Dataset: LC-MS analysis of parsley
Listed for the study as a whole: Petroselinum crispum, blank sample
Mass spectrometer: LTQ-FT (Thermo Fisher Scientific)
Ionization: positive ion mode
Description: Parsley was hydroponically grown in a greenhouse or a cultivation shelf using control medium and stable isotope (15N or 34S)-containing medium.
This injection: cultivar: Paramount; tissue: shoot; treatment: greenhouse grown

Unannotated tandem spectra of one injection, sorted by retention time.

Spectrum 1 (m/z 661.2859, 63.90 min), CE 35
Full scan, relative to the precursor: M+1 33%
vs (60-100%): 629.2772 643.3530
s (25-60%): 323.2685
m (5-25%): 257.1853 265.0695 269.0974 271.1624 277.1657 359.2352 363.2202 391.2496 405.1587 514.2236 526.2665 585.2369 611.1706 628.6551
w (0-5%): 313.2217 321.1994 345.2933 494.2665 642.7121

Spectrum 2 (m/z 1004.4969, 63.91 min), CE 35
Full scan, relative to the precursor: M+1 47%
vs (60-100%): 986.3159
m (5-25%): 308.1608
w (0-5%): 823.8732 857.2970 968.3550

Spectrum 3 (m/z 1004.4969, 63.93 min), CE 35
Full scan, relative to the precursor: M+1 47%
vs (60-100%): 987.2209
m (5-25%): 308.1231 969.3090
w (0-5%): 794.4502 825.5222

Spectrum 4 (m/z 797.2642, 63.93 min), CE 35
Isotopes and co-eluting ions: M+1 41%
vs (60-100%): 271.0542
s (25-60%): 272.0790 666.1832
m (5-25%): 313.0714 314.0609 648.2477 665.4897
w (0-5%): 359.2031 360.2755 403.1729 445.0661 520.2717 630.2963 647.4562 780.1627

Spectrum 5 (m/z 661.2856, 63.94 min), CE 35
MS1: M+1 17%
vs (60-100%): 629.2691 643.2518
s (25-60%): 323.2238
m (5-25%): 257.2027 269.2408 271.1680 338.2892 391.1865 405.2144 494.3566 514.2626 526.2287 585.2502 611.1446
w (0-5%): 255.1773 265.2973 313.1746 325.2691 340.4167 345.0832 359.1748 363.2059

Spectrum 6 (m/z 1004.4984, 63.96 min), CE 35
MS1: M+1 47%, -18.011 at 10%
vs (60-100%): 987.3760
m (5-25%): 986.7651
w (0-5%): 308.1358 843.4116 951.0208 960.4299 969.2238

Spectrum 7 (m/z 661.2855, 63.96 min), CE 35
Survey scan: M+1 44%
vs (60-100%): 629.3474 643.1928
s (25-60%): 323.2063
m (5-25%): 257.0385 269.2235 271.1836 363.1877 391.2409 405.1847 494.2009 514.2436 526.1975 585.2677 611.3083 628.5072
w (0-5%): 255.2998 338.1880 345.1726 481.9868 601.3924 625.3022 644.3469

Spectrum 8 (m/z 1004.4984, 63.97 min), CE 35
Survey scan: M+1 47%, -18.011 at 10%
vs (60-100%): 988.3102
m (5-25%): 940.9423 970.2358
w (0-5%): 308.0250 309.1826 520.2537 643.6978 755.1212 768.4301 826.1774 831.2244 844.3877 859.5385

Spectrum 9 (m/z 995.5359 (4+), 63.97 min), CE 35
vs (60-100%): 1069.7524 1080.3666
s (25-60%): 908.8378 909.6346 975.2871 1118.7363 1129.7896 1130.5532 1215.0403
m (5-25%): 509.0169 802.9065 833.4360 875.7322 877.1276 913.8835 951.5122 1009.3425 1067.3755 1081.1221 1156.9478 1186.9932 1201.7506

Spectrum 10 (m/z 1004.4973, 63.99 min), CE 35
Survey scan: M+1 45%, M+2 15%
vs (60-100%): 988.2236
w (0-5%): 308.0828 310.0304 519.0234 808.4573 826.0620 844.3372 970.6039

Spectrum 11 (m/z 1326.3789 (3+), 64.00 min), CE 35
vs (60-100%): 1356.4692 1462.4447 1604.4573
s (25-60%): 1405.6278 1475.5468 1476.3925 1603.7734 1618.0648
m (5-25%): 623.9520 771.0959 1036.1522 1118.6855 1167.1434 1201.8110 1369.3982 1370.1191 1370.8700 1406.3112 1419.2124 1463.3475 1617.1272 1735.2654

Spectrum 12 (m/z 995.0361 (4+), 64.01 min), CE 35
vs (60-100%): 975.0463 1239.4106
s (25-60%): 775.1973 873.2277 910.0654 926.4266 978.4634 1069.9722 1129.8545 1214.5745 1363.7186
m (5-25%): 455.2980 491.3076 891.3317 913.8091 918.0431 958.9432 1006.8706 1075.1311 1167.6609 1186.4656 1370.5961

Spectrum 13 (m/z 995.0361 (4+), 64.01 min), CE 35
vs (60-100%): 1080.6660 1215.3051
s (25-60%): 774.4362 814.8834 833.6259 885.4927 909.0559 914.0289 976.6172 1214.1997 1243.4318 1369.0758
m (5-25%): 624.1056 627.6301 743.3176 781.4741 832.5342 1081.2991 1107.4288 1120.5540 1222.7767 1440.9733

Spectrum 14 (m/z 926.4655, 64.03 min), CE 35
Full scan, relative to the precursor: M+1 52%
vs (60-100%): 764.3401
m (5-25%): 643.3489 675.3990 746.3369 872.5142
w (0-5%): 788.4145 854.4139 890.4675 908.3504

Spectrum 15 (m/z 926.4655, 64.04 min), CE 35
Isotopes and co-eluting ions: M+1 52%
vs (60-100%): 765.3687
m (5-25%): 644.3501 676.3998 747.4421 764.4467 873.3995
w (0-5%): 643.3407 675.3932 746.4983 789.2431 855.4597 891.3598

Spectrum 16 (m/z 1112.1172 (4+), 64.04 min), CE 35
vs (60-100%): 1518.2993
s (25-60%): 704.8347 1012.7777 1518.9689
m (5-25%): 591.8647 648.4446 705.5546 1050.5205 1363.8340 1408.5731 1574.9764
w (0-5%): 583.4995 626.0586 639.5935 649.4039 686.7856 803.1858 988.3776 1069.6157 1234.8066 1296.8846 1470.1849

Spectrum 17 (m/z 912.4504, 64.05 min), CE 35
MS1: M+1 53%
vs (60-100%): 750.3480
m (5-25%): 661.3671 732.3987
w (0-5%): 629.2730 774.5352 792.3889 858.3362 876.5339 894.3466

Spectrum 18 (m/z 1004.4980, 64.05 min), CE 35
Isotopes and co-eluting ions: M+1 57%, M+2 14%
vs (60-100%): 988.4146
m (5-25%): 788.1788 844.2694 970.4598 986.2350
w (0-5%): 519.2365 620.3725 644.9578 668.2850 678.5562 692.9021 697.6680 698.9810 755.7672 826.7996 859.2545 877.2130 987.7715

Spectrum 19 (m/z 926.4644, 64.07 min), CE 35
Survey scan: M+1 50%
vs (60-100%): 764.3484
m (5-25%): 643.3574 675.4325 746.3825 890.4025
w (0-5%): 788.3972 872.3899 908.3323

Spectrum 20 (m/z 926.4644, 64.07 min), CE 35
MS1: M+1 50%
vs (60-100%): 765.3362
s (25-60%): 764.4995
m (5-25%): 644.4319 676.4255 747.3724 873.5275 891.3604
w (0-5%): 643.2122 675.6093 746.5452 789.4382 807.2838 855.4275 909.3757

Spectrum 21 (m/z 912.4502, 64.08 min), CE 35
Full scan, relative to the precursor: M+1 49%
vs (60-100%): 750.3187
m (5-25%): 629.3835 661.3397 732.3688 876.3350
w (0-5%): 774.3957 792.3904 858.3872

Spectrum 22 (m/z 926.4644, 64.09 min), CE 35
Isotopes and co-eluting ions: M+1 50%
vs (60-100%): 766.3641
s (25-60%): 765.5898
m (5-25%): 677.4520 748.4314 764.3229 874.4270 892.4683
w (0-5%): 643.3310 644.4487 645.3786 675.6044 676.6362 747.5485 790.2608 808.5210 856.4227 910.4188

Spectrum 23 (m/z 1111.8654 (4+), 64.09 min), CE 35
vs (60-100%): 1518.6102
s (25-60%): 704.8688
m (5-25%): 591.8235 648.4741 1012.7836 1364.0967 1517.9576
w (0-5%): 535.1985 582.5327 630.7172 737.1719 821.4514 859.3821 950.3743 1408.8290 1409.8751 1413.1393 1478.4816 1519.5011 1520.2362 1574.6432 1631.8693

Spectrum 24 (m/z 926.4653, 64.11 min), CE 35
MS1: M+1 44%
vs (60-100%): 764.3056
m (5-25%): 643.3090 675.4276 746.3417 890.4122
w (0-5%): 788.4334 872.5087 908.3467

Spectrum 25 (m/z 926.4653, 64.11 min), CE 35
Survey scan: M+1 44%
vs (60-100%): 765.3472
m (5-25%): 644.5081 676.5365 747.3946 764.5056 873.4074 891.4022
w (0-5%): 675.5688 789.4734 855.3743 909.3702

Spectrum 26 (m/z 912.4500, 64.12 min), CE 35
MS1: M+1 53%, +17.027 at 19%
vs (60-100%): 750.3276
m (5-25%): 629.3580 661.4883 732.3411 876.4290
w (0-5%): 774.3660 792.4179 858.3987 894.3432

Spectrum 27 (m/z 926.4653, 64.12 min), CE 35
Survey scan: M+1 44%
vs (60-100%): 766.3787
s (25-60%): 765.4407
m (5-25%): 677.3576 748.4020 764.3881 874.4436 892.3948
w (0-5%): 643.3631 645.3308 676.3725 747.5655 790.5002 808.1959 856.3917 910.4061

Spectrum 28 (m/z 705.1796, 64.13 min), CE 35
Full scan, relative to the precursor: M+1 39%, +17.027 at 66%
vs (60-100%): 573.0062 583.4878 686.1310 687.2250
s (25-60%): 457.7351 487.1084 491.3376 512.3226 526.4294 557.5508 604.2757 618.6185 630.5520 660.4692
m (5-25%): 311.3461 367.9585 419.3918 421.1932 427.3749 475.4214 570.1482 661.7562

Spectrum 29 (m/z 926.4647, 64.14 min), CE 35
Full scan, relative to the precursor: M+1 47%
vs (60-100%): 766.3710
s (25-60%): 765.5919
m (5-25%): 676.7199 677.4625 748.3926 764.3956 874.5690 892.4222
w (0-5%): 643.3719 644.5558 645.4863 675.5391 747.6094 790.5226 808.3843 856.4333 910.4297

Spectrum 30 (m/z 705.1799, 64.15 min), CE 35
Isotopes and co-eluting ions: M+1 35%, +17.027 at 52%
vs (60-100%): 661.2763 686.5457 687.5881
s (25-60%): 493.0848 525.1422 619.1707 623.6005 624.8768 638.7678 651.3768
m (5-25%): 297.1899 373.3246 382.7596 451.1180 481.2690 529.2731 542.3431 572.5696 581.0718 581.8212 648.4910 652.9109

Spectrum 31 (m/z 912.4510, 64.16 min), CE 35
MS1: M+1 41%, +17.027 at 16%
vs (60-100%): 751.3410
m (5-25%): 662.3696 733.3683 750.4516 859.3683 877.2596
w (0-5%): 629.4086 630.3272 732.2881 775.4347 793.4872 895.3677

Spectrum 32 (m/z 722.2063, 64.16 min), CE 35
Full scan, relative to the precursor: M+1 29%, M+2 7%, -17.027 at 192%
vs (60-100%): 541.1784 695.6113 703.2539 704.3255
s (25-60%): 271.3030 420.3281 515.3525 532.2885 663.1844 677.8998
m (5-25%): 231.2678 445.3930 453.0469 476.1808 519.1436 531.3089 544.3880 560.9539 588.9380 624.9363 634.6244 705.4007

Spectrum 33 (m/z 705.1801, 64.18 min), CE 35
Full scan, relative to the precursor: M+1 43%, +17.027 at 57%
vs (60-100%): 687.0970
s (25-60%): 493.0552 540.8642 603.6413 617.4753 661.4614
m (5-25%): 293.3265 335.0807 367.4372 441.4825 525.2271 529.0959 543.4373 573.0605 644.4522 647.3800 650.5009 669.7736 670.4031 672.1434 673.1601 687.7993

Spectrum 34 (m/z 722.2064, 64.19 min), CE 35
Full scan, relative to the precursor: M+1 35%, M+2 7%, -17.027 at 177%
vs (60-100%): 541.1967 704.1569
s (25-60%): 693.7701
m (5-25%): 230.8873 275.8231 281.3452 300.9731 313.9718 317.2700 383.2473 397.4816 417.4602 447.1696 456.3066 531.9874 564.1813 572.9217 578.6923 602.9370 645.0432 669.0384 703.2501

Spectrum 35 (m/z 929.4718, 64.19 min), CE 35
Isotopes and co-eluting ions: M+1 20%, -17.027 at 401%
vs (60-100%): 767.3765
s (25-60%): 766.5168
m (5-25%): 677.4149 678.4085 749.4177 765.4080 875.5114 893.4478
w (0-5%): 643.4380 644.4076 646.4903 676.3792 748.4823 764.6000 791.1988 857.3125 911.1367

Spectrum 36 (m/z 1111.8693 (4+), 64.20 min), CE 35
vs (60-100%): 1518.2402 1518.8971
s (25-60%): 704.9894 1363.7151
m (5-25%): 533.9939 648.4244 695.9297 737.0075 859.7037 950.4861 1012.6235 1069.5093 1183.6367 1364.5216 1408.7302 1409.6952 1486.1962 1575.2015
w (0-5%): 1013.6976 1278.6401 1295.9796 1413.4940

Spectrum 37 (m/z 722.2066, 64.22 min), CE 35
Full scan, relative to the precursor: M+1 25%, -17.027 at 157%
vs (60-100%): 540.7675 559.6556 691.5784 712.2553
s (25-60%): 273.0579 311.1726 317.3482 344.0046 425.3694 464.1382 520.0527 565.2385 574.4889 588.5432 591.5429 602.5775 633.8373 642.4456 662.4510 675.3670 677.5719 704.5630

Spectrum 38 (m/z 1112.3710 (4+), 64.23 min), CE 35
vs (60-100%): 1518.7733
m (5-25%): 591.8751 648.3753 696.0076 704.9839 821.4580 950.5010 1012.6427 1013.3676 1363.8077
w (0-5%): 705.7461 859.5919 1050.6661 1364.7494 1408.6666 1409.8301 1574.9432

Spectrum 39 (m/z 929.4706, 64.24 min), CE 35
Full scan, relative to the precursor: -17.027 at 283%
vs (60-100%): 767.3681
s (25-60%): 766.5286
m (5-25%): 678.4919 749.4219 765.3970 875.4682 893.4670
w (0-5%): 643.6123 644.4395 645.4612 646.5109 676.3675 677.3137 731.4731 790.4404 791.3342 809.4948 857.3915 911.4833

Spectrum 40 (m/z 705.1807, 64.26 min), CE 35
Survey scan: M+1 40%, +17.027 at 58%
vs (60-100%): 687.5473
s (25-60%): 283.3312 317.1680 454.2556 474.4189 489.3149 591.8032 619.9142 639.2656 645.3735 671.3304 688.3710
m (5-25%): 237.0835 293.1234 316.3133 370.9583 479.7396 524.2562 544.8427 600.6432 616.5056 649.5651

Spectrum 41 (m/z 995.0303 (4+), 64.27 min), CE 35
vs (60-100%): 1081.4722
s (25-60%): 624.1619 814.3441 909.5468 938.5781 947.0442 975.6638 1036.2062 1069.7965 1080.3823 1118.7979 1131.0571 1215.2788
m (5-25%): 774.7959 791.9631 833.1268 919.0187 923.7527 1067.2141 1070.9634 1356.7820 1449.9052

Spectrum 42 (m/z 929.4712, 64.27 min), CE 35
vs (60-100%): 767.3572
s (25-60%): 766.3831
m (5-25%): 645.6451 678.3588 749.4385 765.3920 875.5015 893.4566
w (0-5%): 644.5014 676.5634 677.3277 748.5247 791.5938 809.3068 911.3344

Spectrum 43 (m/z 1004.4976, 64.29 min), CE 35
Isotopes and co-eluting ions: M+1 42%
vs (60-100%): 986.3895
m (5-25%): 308.0593 842.2924 985.7628

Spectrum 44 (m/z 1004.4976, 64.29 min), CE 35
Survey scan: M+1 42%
vs (60-100%): 987.2969
m (5-25%): 986.4011
w (0-5%): 427.0258 825.1462 843.5752 947.1472 952.3248 966.6870 991.3413

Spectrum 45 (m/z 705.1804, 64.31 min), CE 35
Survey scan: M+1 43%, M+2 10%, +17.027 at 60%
vs (60-100%): 504.2824 630.9847 687.2059
s (25-60%): 335.0774 396.1998 399.1530 419.4232 430.3241 487.0104 537.4631 557.7077 559.2842 569.7605 587.4825 589.5535 590.2034 615.5115 624.5452 631.8573 673.4805 688.7332 689.4745

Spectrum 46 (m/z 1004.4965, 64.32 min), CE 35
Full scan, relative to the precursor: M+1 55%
vs (60-100%): 986.4031
m (5-25%): 308.1022 842.2808 985.7612
w (0-5%): 975.0747

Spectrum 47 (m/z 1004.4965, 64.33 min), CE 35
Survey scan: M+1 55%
vs (60-100%): 987.3042
w (0-5%): 307.7304 788.9722 836.0607 843.4652 950.9346 960.6073

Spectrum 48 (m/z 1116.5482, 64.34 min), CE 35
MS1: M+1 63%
vs (60-100%): 792.3768 954.3455
m (5-25%): 703.5134 918.5043 1080.3594
w (0-5%): 671.4807 774.4369 816.4728 834.3546 900.4391 936.2351 1062.5248 1098.4211

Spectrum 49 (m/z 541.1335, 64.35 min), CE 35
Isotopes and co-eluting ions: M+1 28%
vs (60-100%): 231.0997
s (25-60%): 229.1761 255.1583 273.1121 359.1267 377.1722 522.4120
m (5-25%): 187.1244 211.0469 213.0373 227.0696 271.2950 315.1029 341.2498 440.6522 467.1043 481.3332 482.3577 483.4215 497.3459 510.4991 523.2715

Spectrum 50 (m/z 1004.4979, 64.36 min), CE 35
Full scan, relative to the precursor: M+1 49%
vs (60-100%): 986.4414
s (25-60%): 985.8287
w (0-5%): 308.2155 713.4812 824.1060 841.8608 842.6144

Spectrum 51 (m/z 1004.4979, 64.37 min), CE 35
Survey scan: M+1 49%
vs (60-100%): 987.2611
m (5-25%): 843.1442 950.6078 987.9344
w (0-5%): 307.9389 309.0766 371.4568 519.3536 678.4205 842.1820 858.3284 945.9468 994.0807 994.7693

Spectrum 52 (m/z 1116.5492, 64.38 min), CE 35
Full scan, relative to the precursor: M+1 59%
vs (60-100%): 954.2961
s (25-60%): 792.2944
m (5-25%): 703.4376 918.4104
w (0-5%): 671.0995 774.3223 816.5360 834.4858 900.4523 936.4185 1080.6031

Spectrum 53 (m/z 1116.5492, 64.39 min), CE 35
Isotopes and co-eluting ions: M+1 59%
vs (60-100%): 955.4165
s (25-60%): 793.4114
m (5-25%): 792.2776 901.3514 954.5016 1081.3770
w (0-5%): 703.5334 704.5527 775.3657 817.4373 835.2837 919.0315 919.6522 937.4608 979.4684 1063.4757

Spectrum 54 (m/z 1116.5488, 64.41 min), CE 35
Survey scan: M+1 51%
vs (60-100%): 792.3823 954.3427
m (5-25%): 900.4995 918.5081 1080.5193
w (0-5%): 671.3922 703.5434 774.5059 816.4209 834.4312 882.4026 936.4005

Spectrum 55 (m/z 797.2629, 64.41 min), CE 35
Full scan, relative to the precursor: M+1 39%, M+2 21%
vs (60-100%): 271.0374
s (25-60%): 665.1237
m (5-25%): 313.1561 621.2302 647.0565 752.8810
w (0-5%): 433.0768 565.1295 779.3780

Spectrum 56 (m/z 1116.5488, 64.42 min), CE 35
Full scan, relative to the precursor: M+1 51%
vs (60-100%): 955.3058
s (25-60%): 793.4310
m (5-25%): 704.4901 792.4073 919.4106 954.3856 1081.6282
w (0-5%): 672.5081 775.3569 817.5106 835.3438 883.5287 901.4264 937.3364 1063.3993

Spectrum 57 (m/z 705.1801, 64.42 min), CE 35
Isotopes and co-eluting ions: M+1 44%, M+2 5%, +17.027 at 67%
vs (60-100%): 687.3458
s (25-60%): 337.2988 420.3466 519.4670 560.4500 620.3598 661.3077 674.3929 688.2268
m (5-25%): 351.2642 392.8163 401.3140 428.9435 471.2055 496.4116 503.0004 607.9995 617.9649 630.2573 633.4261 655.0764 669.3391

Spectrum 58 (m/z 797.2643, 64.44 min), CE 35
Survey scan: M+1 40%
vs (60-100%): 271.1031
s (25-60%): 665.1190
m (5-25%): 313.1906 621.1976 753.1839
w (0-5%): 376.9075 379.2612 433.2009 565.2626 647.2806

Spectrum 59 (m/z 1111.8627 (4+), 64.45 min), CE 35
vs (60-100%): 1518.6100
s (25-60%): 704.9468
m (5-25%): 591.8088 648.2665 1012.8303 1364.0073 1408.7440 1519.4315 1520.4799 1575.2446
w (0-5%): 535.2183 639.3559 707.3369 809.8575 859.5619 1050.5748 1188.0891 1409.7787 1413.5221

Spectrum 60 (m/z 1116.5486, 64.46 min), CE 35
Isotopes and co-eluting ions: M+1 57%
vs (60-100%): 955.3386
s (25-60%): 792.5089 793.3315 954.6649
m (5-25%): 704.3867 901.5287 919.4512 1063.2803 1081.4159
w (0-5%): 671.6893 775.4763 793.9720 816.5693 817.7992 835.2920 883.6040 1099.4058
